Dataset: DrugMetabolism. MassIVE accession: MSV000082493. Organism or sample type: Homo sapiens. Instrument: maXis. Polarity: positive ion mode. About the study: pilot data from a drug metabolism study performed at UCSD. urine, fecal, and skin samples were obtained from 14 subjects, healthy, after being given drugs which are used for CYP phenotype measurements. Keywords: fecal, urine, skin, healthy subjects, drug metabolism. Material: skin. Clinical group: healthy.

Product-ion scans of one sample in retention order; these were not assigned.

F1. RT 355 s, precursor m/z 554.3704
{"ms2": [[91.0590,29],[125.0932,26],[133.0791,28],[137.1351,36],[153.0369,23],[155.1073,30],[173.1211,24],[177.1117,60],[224.1573,24],[231.1935,26],[232.1245,52],[237.0573,25],[237.1693,39],[239.2364,52],[251.1259,26],[254.1440,33],[277.2154,76],[278.2088,35],[295.2277,247],[295.2636,25],[296.2367,31],[334.2541,41],[507.1705,31],[529.1993,25],[533.7667,33],[538.4042,24],[540.0161,25],[540.4252,32],[550.4157,26],[550.6347,67],[551.3279,25],[551.6367,527],[551.8991,56],[552.4464,38],[552.6342,157],[554.3725,999]]}

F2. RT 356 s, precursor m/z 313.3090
{"ms2": [[97.0589,67],[105.0299,67],[116.9652,62],[123.1122,67],[139.1089,47],[149.0570,999],[150.0594,127],[154.1138,62],[173.1346,67],[238.2094,60],[239.1065,49],[268.9812,44],[271.1513,65],[311.2613,54],[311.3640,86]]}

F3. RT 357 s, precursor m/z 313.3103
{"ms2": [[85.0969,162],[105.0317,57],[106.1145,45],[133.0784,60],[139.9878,45],[149.0564,999],[150.0606,71],[178.1046,51],[188.0909,79],[202.1035,51],[220.0853,68],[220.1043,79],[229.0330,77],[272.1504,79],[275.2025,60],[286.1887,79],[295.2160,57],[310.3455,51],[311.3116,45],[311.3439,51]]}

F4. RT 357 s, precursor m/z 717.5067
{"ms2": [[81.0262,292],[101.0890,117],[115.0683,356],[117.0869,490],[156.0900,122],[157.1025,244],[175.1309,334],[177.1159,129],[185.1140,185],[186.1197,875],[206.1339,190],[214.1339,144],[215.1440,604],[231.1551,244],[233.1721,392],[234.1787,132],[244.1658,999],[272.1772,134],[273.1894,395],[291.2233,324],[302.2090,429],[309.2224,197],[331.2205,222],[360.2449,202],[389.2527,307],[447.2957,395],[448.2973,197],[503.3168,195],[505.3389,378],[561.3553,173],[563.3734,283],[564.3809,136],[619.4074,119],[621.4154,200],[677.4445,161],[679.4594,134]]}

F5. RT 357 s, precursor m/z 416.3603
{"ms2": [[79.0494,19],[80.9356,24],[95.0826,24],[109.0974,31],[133.0945,21],[137.1292,21],[145.0988,36],[149.0580,21],[149.0943,19],[151.1446,20],[153.0906,22],[159.1115,34],[163.1107,21],[198.1396,21],[199.1402,26],[213.1686,21],[227.1810,19],[229.1534,29],[241.2001,29],[245.1800,21],[248.1766,19],[267.2053,28],[274.2765,29],[285.2542,21],[289.2506,19],[324.1008,21],[329.3305,24],[333.1821,23],[377.3687,19],[379.3400,154],[397.3487,260],[399.3558,34],[413.2869,28],[413.3493,263],[414.3495,294],[416.3605,999]]}

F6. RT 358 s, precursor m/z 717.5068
{"ms2": [[81.0253,194],[99.0756,170],[101.0935,191],[115.0703,265],[117.0874,543],[137.1045,173],[156.0896,242],[157.1045,292],[173.1120,227],[175.1285,516],[185.1100,194],[186.1229,856],[214.1400,274],[215.1420,999],[233.1788,173],[235.1591,191],[243.1586,146],[244.1680,262],[245.1650,122],[273.1854,671],[302.2048,194],[331.2155,185],[389.2414,248],[447.2876,352],[503.3130,286],[505.3342,409],[561.3845,134],[563.3770,215],[620.4023,137],[621.4230,295],[677.4464,140],[678.4584,149],[679.4603,283],[714.4841,140],[715.5229,525],[717.5048,203]]}

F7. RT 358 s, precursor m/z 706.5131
{"ms2": [[79.0585,56],[87.0389,59],[99.0767,144],[108.0798,325],[115.0709,264],[117.0859,596],[118.0900,178],[137.0998,371],[157.1174,74],[159.1366,82],[166.1244,133],[173.1161,56],[175.1313,543],[183.1085,77],[195.1489,97],[204.1275,77],[204.1533,192],[221.1341,65],[224.1628,63],[229.1442,56],[233.1709,283],[251.1954,54],[252.8246,61],[262.1932,156],[291.2141,169],[309.2245,72],[337.0943,54],[365.1364,999],[366.1418,246],[367.2650,59],[498.6973,57],[702.9554,165],[703.4561,59],[703.5377,102],[704.4479,100],[704.4883,90]]}

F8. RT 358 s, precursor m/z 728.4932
{"ms2": [[108.0799,59],[137.0965,48],[157.1182,31],[159.1258,31],[175.1316,69],[186.1226,43],[204.1565,27],[215.1494,32],[235.2484,32],[240.8385,26],[253.8488,33],[254.1777,55],[255.2721,29],[258.1610,25],[262.1971,27],[273.1810,51],[279.1889,27],[302.2048,40],[349.2534,42],[389.2664,27],[411.3559,31],[423.3608,35],[447.2947,28],[505.3438,44],[563.3787,29],[679.4797,26],[722.0948,30],[724.9559,37],[724.9835,46],[725.1508,51],[725.4203,29],[725.4676,52],[726.0147,53],[726.4772,69],[726.5109,53],[728.4960,999]]}

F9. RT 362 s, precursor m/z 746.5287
{"ms2": [[81.0240,99],[87.0397,101],[99.0752,99],[117.0855,384],[157.1099,144],[159.1325,101],[175.1297,182],[186.1203,332],[215.1388,308],[216.1601,105],[233.1712,225],[244.1698,231],[255.1667,99],[273.1886,150],[302.2103,128],[302.7051,157],[331.1977,105],[331.2290,215],[337.1052,207],[371.2413,108],[389.2467,137],[423.3522,99],[430.2856,150],[447.2900,251],[487.3271,132],[505.3307,112],[506.3338,103],[515.3903,105],[563.3826,198],[621.4140,137],[679.4695,105],[743.5135,150],[743.5579,308],[744.5844,168],[744.8459,999],[746.5317,182]]}

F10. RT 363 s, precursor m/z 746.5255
{"ms2": [[81.0222,109],[99.0723,124],[117.0893,241],[118.0892,119],[157.1029,329],[175.1280,267],[177.1142,116],[186.1209,518],[205.1980,142],[206.1403,127],[214.1386,173],[215.1436,652],[233.1692,476],[244.1672,295],[251.1829,145],[253.2141,140],[273.1837,409],[302.7108,122],[313.2047,142],[331.2155,104],[337.1060,210],[360.2498,298],[389.2489,352],[391.2744,127],[447.2937,310],[503.3259,142],[505.3281,207],[563.3741,246],[621.4239,272],[622.4122,119],[679.4256,116],[738.5021,215],[743.4887,225],[743.5508,230],[744.8393,999],[746.5316,158]]}

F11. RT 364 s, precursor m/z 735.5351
{"ms2": [[81.0245,97],[99.0745,149],[100.0788,95],[101.0927,261],[108.0808,403],[115.0517,112],[115.0725,260],[117.0869,616],[137.1038,412],[146.1153,95],[157.1201,178],[166.1258,358],[175.1302,999],[176.1363,114],[186.1183,211],[195.1446,130],[204.1539,205],[233.1757,623],[234.1743,120],[262.1918,391],[263.1973,135],[273.2010,87],[283.2559,101],[291.2166,697],[291.7210,114],[309.2246,163],[320.2390,159],[349.2598,95],[407.2993,184],[411.3768,89],[425.3142,215],[467.8022,112],[525.3505,149],[541.3888,139],[599.4315,147],[732.4964,91]]}

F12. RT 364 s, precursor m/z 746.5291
{"ms2": [[99.0749,630],[115.0710,210],[116.0774,141],[117.0875,966],[157.1023,345],[157.1185,417],[175.1317,390],[177.1110,177],[185.1128,354],[186.1220,918],[187.1229,138],[215.1434,999],[233.1726,546],[235.1562,291],[243.1584,159],[244.1639,711],[273.1872,699],[302.2076,705],[302.7079,315],[331.2281,201],[360.2510,297],[360.7581,150],[389.2529,489],[447.3087,189],[448.3009,276],[505.3340,384],[506.3321,192],[561.3575,240],[564.3776,177],[619.3940,234],[621.4164,390],[679.4650,231],[680.4664,174],[737.4985,342],[743.5434,303],[744.8512,816]]}

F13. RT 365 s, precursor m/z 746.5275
{"ms2": [[99.0725,139],[115.0706,333],[117.0885,521],[157.1006,531],[175.1303,289],[186.1218,479],[214.1371,274],[215.1443,426],[233.1721,240],[244.1651,999],[273.1835,702],[291.2118,154],[302.2079,301],[302.7072,177],[303.2139,129],[313.1962,135],[331.2218,226],[331.7258,232],[360.2427,185],[360.7504,207],[389.2505,316],[445.2802,209],[447.2857,221],[447.3185,133],[448.2856,188],[503.3177,194],[505.3307,379],[506.3420,133],[545.3675,131],[563.3773,312],[621.4097,329],[622.4200,171],[679.4634,194],[735.4793,154],[737.5019,259],[744.8433,870]]}

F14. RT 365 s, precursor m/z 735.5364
{"ms2": [[87.0400,228],[99.0753,333],[101.0903,203],[102.0909,103],[108.0814,502],[115.0691,478],[117.0871,532],[137.1037,190],[157.1195,469],[166.1255,310],[175.1312,489],[186.1182,90],[195.1472,335],[204.1534,469],[215.1413,113],[224.1698,113],[231.1563,111],[233.1727,999],[247.8414,130],[253.1872,175],[262.1952,692],[291.2167,203],[291.7231,122],[320.2387,175],[320.7431,145],[350.2173,100],[367.2614,160],[378.2805,154],[409.2581,111],[425.3059,119],[438.2966,96],[483.3573,83],[541.3939,88],[732.5523,92],[733.4793,87],[733.5454,100]]}

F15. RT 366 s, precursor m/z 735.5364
{"ms2": [[87.0390,321],[99.0769,271],[101.0890,352],[108.0816,689],[115.0698,625],[117.0855,595],[133.0819,142],[137.1045,717],[157.1243,126],[159.1337,126],[166.1252,742],[173.1147,179],[175.1328,999],[176.1338,126],[204.1534,516],[215.1611,106],[231.1544,296],[232.1632,128],[233.1752,985],[262.1928,374],[271.1983,162],[273.1932,117],[291.2146,823],[291.7111,257],[292.2175,151],[320.7452,165],[337.1086,162],[349.2508,114],[367.2674,212],[409.2780,170],[425.3081,232],[438.2854,117],[481.3377,140],[495.3382,106],[525.3585,159],[600.4412,131]]}

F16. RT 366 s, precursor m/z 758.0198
{"ms2": [[87.0407,20],[99.0791,29],[115.0699,19],[117.0849,66],[137.1032,56],[157.0969,33],[157.1188,29],[167.1002,20],[174.0688,18],[175.1341,27],[186.0985,20],[204.1524,19],[233.1724,19],[244.1635,23],[248.2331,20],[297.9302,20],[313.2029,18],[330.7421,19],[331.2132,32],[331.7421,24],[337.1096,27],[350.2672,25],[357.1991,19],[445.2333,24],[503.3219,25],[668.3892,18],[680.4616,25],[754.5294,22],[755.0300,53],[755.4988,45],[755.5382,48],[755.6057,66],[756.0004,22],[756.0341,26],[756.5087,298],[758.0211,999]]}

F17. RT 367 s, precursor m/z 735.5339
{"ms2": [[87.0379,349],[99.0744,263],[108.0807,600],[115.0688,177],[117.0858,632],[137.1046,356],[157.1208,308],[166.1237,333],[173.1137,111],[174.1421,75],[175.1294,999],[176.1335,88],[204.1526,127],[206.1351,145],[215.1658,168],[224.1749,79],[229.1263,97],[233.1728,856],[234.1740,125],[262.1939,256],[282.2085,86],[283.2531,106],[291.7182,113],[313.1995,95],[320.2519,91],[329.2577,84],[347.2484,100],[349.2679,159],[409.2649,159],[425.3070,145],[438.2758,109],[439.3105,79],[521.3809,95],[599.4338,93],[703.2434,86],[735.5334,145]]}

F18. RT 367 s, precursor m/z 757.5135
{"ms2": [[87.0392,28],[117.0870,71],[170.1187,36],[173.1129,32],[175.1256,56],[215.1565,31],[223.1320,27],[233.1730,29],[236.1178,32],[244.1591,36],[255.0291,27],[255.2389,30],[257.1855,27],[267.1556,27],[302.2048,44],[337.1061,72],[382.2563,30],[389.2733,28],[395.7523,30],[411.3624,56],[439.2986,28],[445.2358,67],[563.8826,50],[582.3842,31],[583.3099,29],[679.4615,45],[705.5344,44],[721.5906,28],[753.4288,43],[753.4927,31],[753.5421,29],[753.6187,36],[754.4912,30],[755.5588,144],[755.6033,171],[757.5169,999]]}

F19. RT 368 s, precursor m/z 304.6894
{"ms2": [[139.9864,999],[141.9812,370],[151.1104,338],[160.9719,370],[163.1501,403],[169.1415,564],[171.1048,322],[171.9767,661],[173.9744,999],[183.0886,467],[199.1360,419],[211.1337,387],[223.1437,500],[227.1438,370],[245.1194,370],[250.1313,322],[257.1535,290],[263.1471,612],[272.1853,500],[281.2167,338],[285.1778,757],[287.2012,322],[292.8029,322],[293.1790,773],[293.6823,596],[294.1777,354],[294.6867,387],[297.2277,435],[303.1387,853]]}

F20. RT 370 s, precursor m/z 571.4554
{"ms2": [[89.0534,47],[99.0751,62],[124.0861,65],[143.0973,56],[161.1334,56],[174.1472,49],[183.1327,51],[225.1353,40],[231.1882,80],[232.0084,40],[239.1575,40],[275.1824,42],[290.1395,47],[299.1488,42],[299.2743,44],[311.2710,40],[317.1745,45],[318.1745,38],[331.2634,42],[337.0994,158],[338.9791,56],[368.2677,56],[395.3737,56],[410.4001,38],[415.3944,38],[423.3567,170],[428.3614,40],[446.2753,72],[491.0305,67],[529.0864,54],[568.3276,72],[568.4576,82],[569.3101,40],[569.3773,69],[569.4396,214],[571.4567,999]]}

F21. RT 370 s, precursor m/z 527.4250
{"ms2": [[95.0842,44],[114.0939,37],[123.0362,48],[124.0809,46],[133.9797,39],[183.0990,31],[191.1450,35],[231.1451,45],[233.1522,35],[235.9038,48],[239.1669,42],[249.2531,50],[269.1349,29],[271.1285,36],[279.2279,35],[283.2604,45],[333.0210,37],[341.2953,27],[345.1656,39],[365.1259,37],[382.1928,44],[394.2749,35],[415.9217,29],[422.1443,39],[447.3071,36],[449.3964,29],[496.5769,31],[507.4169,33],[509.3159,39],[515.2372,35],[524.3698,40],[525.1711,72],[525.2894,31],[525.3331,40],[525.4153,164],[527.4296,999]]}

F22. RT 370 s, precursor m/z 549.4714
{"ms2": [[81.0670,227],[83.0801,163],[85.0950,163],[87.0789,248],[101.0917,177],[117.0726,191],[125.0616,163],[133.0949,241],[139.0713,354],[141.1588,184],[145.1140,163],[157.1045,213],[159.1120,170],[159.1306,283],[165.1064,163],[189.0785,184],[198.2387,191],[241.2495,248],[249.2131,198],[255.2688,255],[277.2148,376],[292.2921,163],[293.1335,213],[298.3474,404],[299.2920,999],[300.3001,234],[327.1938,227],[333.9548,170],[337.1057,503],[339.1023,170],[373.3197,213],[379.3482,184],[381.3564,198],[494.0096,170],[497.4572,298],[547.4039,482]]}

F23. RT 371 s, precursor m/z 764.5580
{"ms2": [[87.0394,200],[108.0814,452],[115.0701,357],[117.0857,778],[135.1017,194],[137.1033,221],[146.1051,98],[157.1185,317],[165.8205,111],[166.1305,175],[175.1288,999],[186.1250,98],[195.1419,148],[204.1566,237],[224.1687,145],[233.1750,517],[234.1803,163],[244.1691,101],[262.1966,280],[265.1625,126],[291.2195,480],[291.7266,111],[292.2338,98],[293.6928,98],[317.8863,108],[331.2184,101],[335.3947,123],[337.1055,332],[357.7650,120],[407.2993,151],[474.6931,126],[485.3530,101],[568.1663,126],[658.5169,123],[676.8093,111],[761.5251,120]]}

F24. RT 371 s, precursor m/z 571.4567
{"ms2": [[79.0470,41],[87.0405,36],[91.0665,36],[129.0875,36],[139.1148,37],[151.1121,35],[177.1203,32],[191.0343,37],[191.1762,42],[199.1421,32],[221.1373,37],[241.2010,33],[277.2639,36],[283.0847,31],[283.2592,32],[309.2208,33],[317.1989,31],[318.1837,33],[325.1607,31],[337.1060,41],[384.2292,37],[395.3535,45],[396.3826,35],[413.3735,78],[423.3683,197],[423.4149,69],[424.3736,49],[469.3716,37],[475.3876,31],[497.3566,37],[501.3175,31],[513.3096,45],[564.4756,37],[569.4347,111],[569.4809,45],[571.4529,999]]}

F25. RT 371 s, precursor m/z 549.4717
{"ms2": [[81.0682,225],[85.0960,190],[103.0705,281],[117.0866,352],[125.0933,204],[133.0729,183],[141.1635,155],[147.1143,211],[151.1107,183],[165.1577,225],[171.1437,204],[175.1279,162],[197.2278,183],[211.0868,162],[216.1686,190],[231.1985,155],[239.2289,345],[260.0415,204],[261.1394,218],[295.2296,506],[296.2530,162],[296.3344,190],[298.3519,668],[299.2935,999],[337.1039,436],[423.2654,190],[449.0774,190],[464.2012,183],[474.3700,225],[489.3249,169],[491.1771,183],[529.4888,190],[533.4704,183],[546.4243,500],[546.4837,218],[547.4083,324]]}

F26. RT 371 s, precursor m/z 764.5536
{"ms2": [[87.0331,85],[99.0737,100],[100.0791,130],[101.0906,277],[108.0804,318],[115.0709,141],[117.0869,812],[118.0911,164],[133.0825,100],[137.1036,323],[145.1033,100],[157.1191,244],[166.1236,292],[175.1304,999],[176.1378,98],[195.1487,141],[204.1533,277],[205.1510,95],[215.1602,189],[233.1735,776],[234.1790,151],[251.1795,77],[262.1966,331],[289.2054,98],[291.2171,484],[349.2597,133],[367.2690,97],[423.3587,98],[425.3098,149],[465.3446,84],[483.3541,205],[484.3580,105],[541.3943,75],[542.3998,120],[599.4337,113],[639.4595,107]]}

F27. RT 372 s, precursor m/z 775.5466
{"ms2": [[99.0766,232],[101.0932,113],[115.0695,583],[117.0865,405],[157.1185,359],[175.1301,476],[185.1134,173],[186.1215,999],[215.1430,443],[216.1476,180],[233.1763,293],[244.1637,545],[255.1562,102],[264.1802,131],[273.1870,581],[274.1880,102],[291.2147,226],[302.2045,436],[331.2278,131],[337.1037,151],[360.2523,106],[371.2433,120],[389.2502,357],[445.2885,170],[447.2977,195],[448.2966,102],[503.3214,115],[505.3384,200],[561.3958,120],[563.3770,319],[621.4223,383],[679.4559,222],[737.4992,261],[738.5085,115],[745.7059,113],[775.5464,142]]}

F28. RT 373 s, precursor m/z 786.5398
{"ms2": [[99.0604,22],[137.1007,30],[157.0984,17],[157.1228,17],[189.1060,19],[206.1361,60],[228.1945,18],[235.1714,17],[259.2021,20],[272.1761,18],[273.1903,35],[301.1817,22],[302.2067,18],[302.7007,24],[337.1071,22],[365.1411,74],[407.1396,19],[445.2318,45],[505.3266,35],[509.3753,22],[563.3831,26],[621.4146,47],[677.4448,40],[738.5883,18],[750.5808,27],[779.0381,18],[782.6053,59],[782.8046,21],[783.5496,119],[783.8658,58],[784.0183,36],[784.2024,65],[784.2438,27],[784.5781,76],[784.8719,47],[786.5390,999]]}

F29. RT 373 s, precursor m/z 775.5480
{"ms2": [[87.0378,262],[99.0730,518],[101.0919,213],[115.0701,429],[117.0889,763],[157.1200,331],[159.1317,216],[175.1285,871],[186.1206,416],[207.1425,291],[215.1416,567],[228.8170,197],[233.1736,957],[244.1663,999],[272.1796,367],[273.1842,734],[291.2178,495],[302.2046,445],[305.8750,252],[313.2009,206],[331.2261,220],[387.2362,200],[389.2510,554],[418.2964,298],[447.2887,488],[505.3402,491],[506.3308,301],[561.3680,305],[563.3750,554],[621.4103,318],[679.4567,226],[735.4894,360],[737.4930,501],[772.0114,301],[772.5146,206],[773.5408,213]]}

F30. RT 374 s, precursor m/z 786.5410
{"ms2": [[116.9590,17],[166.1270,17],[185.1123,22],[191.0200,26],[235.1521,29],[244.1655,20],[245.1628,21],[273.2041,23],[337.2335,17],[340.7309,22],[365.1310,96],[390.2518,18],[431.3009,17],[445.2736,18],[504.3232,20],[505.3349,46],[563.3688,31],[564.3950,20],[588.5369,22],[589.5338,19],[604.5303,31],[619.4021,17],[621.4029,26],[622.4253,20],[679.4587,34],[755.5178,19],[766.6027,20],[769.5951,22],[782.5219,17],[783.0642,39],[783.5455,84],[783.8682,124],[784.0756,52],[784.2078,84],[784.5440,141],[786.5388,999]]}

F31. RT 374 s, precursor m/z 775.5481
{"ms2": [[81.0254,229],[99.0758,507],[101.0921,207],[115.0723,255],[117.0870,727],[156.0912,172],[157.1002,342],[157.1185,438],[175.1280,448],[177.1126,165],[185.1118,211],[186.1210,999],[206.1380,313],[214.1378,320],[215.1421,960],[233.1693,385],[243.1558,192],[244.1673,353],[273.1876,685],[291.2185,207],[302.2100,538],[302.7068,255],[331.2246,224],[331.7270,224],[389.2509,553],[447.2940,579],[503.3228,231],[505.3352,287],[563.3740,287],[564.3807,187],[621.4201,490],[679.4474,350],[737.4972,281],[771.5129,324],[772.0168,472],[772.5053,261]]}

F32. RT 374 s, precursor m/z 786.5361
{"ms2": [[137.0976,16],[166.1242,16],[176.1297,17],[184.0709,31],[186.1105,18],[195.1627,22],[224.1688,16],[291.2076,18],[303.2212,16],[304.0872,16],[313.2787,16],[337.1040,23],[365.1410,33],[387.2261,19],[389.2459,23],[391.2064,16],[411.3586,17],[415.2784,14],[455.3978,15],[505.3248,19],[523.3843,14],[563.3780,21],[617.4718,17],[777.5408,16],[778.8254,14],[783.0616,14],[783.5435,72],[783.8672,104],[784.0692,47],[784.2074,65],[784.5485,117],[784.6892,17],[784.8774,39],[786.5380,999]]}

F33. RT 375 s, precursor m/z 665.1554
{"ms2": [[87.0401,161],[89.0468,73],[99.0779,180],[108.0804,382],[115.0714,289],[117.0867,999],[118.0900,228],[137.1023,305],[157.1201,213],[166.1240,487],[167.1232,102],[173.1109,119],[175.1307,619],[176.1310,88],[195.1457,274],[195.1705,77],[204.1566,107],[224.1693,92],[231.1510,69],[233.1727,474],[234.1847,75],[252.8731,73],[262.1940,301],[291.2162,295],[337.1011,107],[349.2529,153],[425.3141,79],[439.2033,107],[465.3293,94],[495.2626,157],[541.3953,192],[658.4783,73],[661.4710,109],[663.4468,242],[663.5032,167],[663.5554,111]]}

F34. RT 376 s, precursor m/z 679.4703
{"ms2": [[81.0604,30],[99.0738,47],[117.0860,38],[186.1221,39],[215.1423,47],[244.1608,24],[247.8284,48],[267.1769,24],[325.2235,22],[337.1031,490],[338.1068,81],[351.2190,24],[365.1353,999],[366.1378,206],[367.1411,39],[380.2536,42],[380.7258,20],[438.2870,33],[467.3047,35],[505.3335,32],[563.3641,30]]}

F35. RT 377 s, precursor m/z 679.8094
{"ms2": [[117.0861,39],[157.1011,27],[157.1181,52],[247.8234,21],[267.8495,25],[273.1862,23],[305.8658,27],[337.1043,590],[338.1071,98],[365.1365,999],[366.1373,252],[367.1409,35],[371.2365,21],[380.2410,25],[409.2741,54],[409.7705,27],[438.2858,28],[467.2976,51],[582.3860,21],[583.3892,26],[621.4224,27],[677.5172,20],[677.5744,36]]}

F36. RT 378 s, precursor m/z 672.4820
{"ms2": [[81.0235,155],[108.0809,797],[115.0700,225],[117.0853,861],[137.1034,545],[157.0993,286],[166.1245,999],[175.1302,710],[177.1150,165],[186.1212,346],[195.1446,360],[195.7997,703],[196.1394,155],[207.1400,205],[215.1522,437],[215.8270,155],[233.1746,454],[235.1605,232],[244.1672,141],[253.8477,209],[255.1561,145],[273.1890,148],[291.2106,222],[313.2014,209],[318.2237,158],[331.2114,182],[340.2433,178],[367.2592,165],[425.3119,192],[425.3834,299],[447.2894,229],[448.3079,158],[456.3220,145],[505.3317,353],[563.3973,185],[621.4233,296]]}

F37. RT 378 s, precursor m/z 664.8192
{"ms2": [[87.0372,140],[88.0402,89],[99.0726,95],[101.0916,310],[108.0803,597],[115.0727,229],[117.0869,999],[118.0916,73],[137.1030,416],[157.1188,96],[166.1264,379],[173.1172,170],[175.1306,591],[176.1352,78],[204.1547,112],[233.1737,863],[251.1864,95],[262.1928,73],[262.2540,61],[291.2177,189],[349.2553,122],[350.2561,58],[365.1387,58],[383.1363,69],[425.3015,79],[466.3485,60],[484.3436,81],[495.2625,258],[496.2703,92],[541.3843,86],[551.3250,176],[599.4377,67],[607.3866,280],[608.4009,156],[661.5017,69],[662.4179,60]]}

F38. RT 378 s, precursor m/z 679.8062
{"ms2": [[186.1226,21],[215.1484,37],[243.0978,26],[248.1661,26],[255.1638,22],[267.1778,49],[305.8726,21],[306.2050,25],[337.1034,530],[338.1066,106],[339.1042,29],[342.2225,20],[363.9184,24],[365.0801,22],[365.1361,999],[366.1404,234],[367.1469,43],[380.2457,21],[409.2602,57],[409.7671,30],[438.2970,35],[438.7839,52],[447.2932,30],[467.3149,34],[467.8120,35],[496.3307,32],[496.8297,32],[505.3351,38],[525.3521,40],[554.3662,23],[583.3973,23],[677.4595,21],[677.4973,20]]}

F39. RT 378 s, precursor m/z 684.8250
{"ms2": [[87.0393,254],[99.0707,444],[115.0734,270],[117.0867,999],[133.0907,349],[137.1007,278],[139.1554,270],[149.1290,254],[168.0933,420],[175.1323,436],[186.1200,531],[193.7677,317],[195.1461,396],[199.1257,254],[201.1214,270],[203.0897,254],[218.8581,325],[229.1644,301],[233.1772,333],[273.6960,349],[281.1961,278],[287.2001,325],[337.1044,539],[338.1152,380],[344.9052,254],[365.1488,666],[366.1365,491],[367.1428,579],[372.2404,270],[438.2860,428],[438.7745,278],[505.3241,333],[589.3806,333],[603.9222,278],[621.4908,293],[682.6148,301]]}

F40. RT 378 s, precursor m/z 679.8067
{"ms2": [[117.0856,47],[186.1163,25],[247.8308,27],[313.2043,38],[337.1040,423],[338.0999,62],[338.1187,51],[365.1356,999],[366.1379,281],[389.2495,40],[409.7693,32],[438.2861,39],[487.8349,29],[554.3696,21],[574.8918,27]]}
